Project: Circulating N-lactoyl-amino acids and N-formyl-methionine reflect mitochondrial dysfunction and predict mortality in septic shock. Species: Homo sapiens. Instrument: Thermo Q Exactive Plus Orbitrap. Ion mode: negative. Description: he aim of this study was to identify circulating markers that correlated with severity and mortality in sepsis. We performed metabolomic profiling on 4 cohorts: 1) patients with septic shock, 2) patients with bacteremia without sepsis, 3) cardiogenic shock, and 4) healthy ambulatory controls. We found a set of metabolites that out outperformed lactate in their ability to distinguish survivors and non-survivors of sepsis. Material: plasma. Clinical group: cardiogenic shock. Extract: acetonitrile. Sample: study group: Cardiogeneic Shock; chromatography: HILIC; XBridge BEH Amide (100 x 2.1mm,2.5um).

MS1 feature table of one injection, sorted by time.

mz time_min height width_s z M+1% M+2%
142.996 4.68 2.5e4 7 - - -
213.114 4.70 9.1e4 6 - - -
227.002 4.70 9.1e4 6 - - -
489.178 4.70 4.1e4 8 - - -
346.038 4.70 3.5e4 11 - - -
132.030 4.70 3.0e4 13 - - -
204.014 4.72 3.6e5 12 - - -
223.061 4.72 1.4e5 7 - - -
266.014 4.72 6.0e4 13 - - -
286.017 4.72 5.7e4 7 - - -
245.140 4.72 5.1e4 5 - - -
261.973 4.72 4.2e4 10 - - -
244.006 4.72 3.2e4 11 - - -
469.056 4.74 6.8e4 8 - - -
106.041 4.74 5.6e4 37 - - -
504.133 4.74 5.5e4 5 - - -
106.044 4.74 5.5e4 6 - - -
173.093 4.74 4.8e4 5 - - -
199.072 4.74 4.4e4 7 - - -
409.035 4.74 3.6e4 9 - - -
592.075 4.76 6.0e5 7 1 19 -
624.339 4.76 5.0e5 6 1 37 -
445.012 4.76 2.0e5 9 - - -
199.098 4.76 1.9e5 6 - - -
214.102 4.76 1.8e5 7 - - -
189.077 4.76 1.8e5 7 - - -
106.546 4.76 1.5e5 8 - - -
797.096 4.76 1.1e5 6 - - -
226.058 4.76 1.0e5 8 - - -
646.321 4.76 9.7e4 5 - - -
201.113 4.76 7.8e4 8 - - -
403.122 4.76 6.0e4 5 - - -
107.050 4.76 5.3e4 6 - - -
278.044 4.76 4.9e4 7 - - -
106.545 4.76 3.8e4 8 - - -
94.005 4.76 3.7e4 35 - - -
201.026 4.76 3.6e4 15 - - -
106.658 4.76 3.3e4 6 - - -
980.867 4.76 3.3e4 7 - - -
136.991 4.76 2.4e4 24 - - -
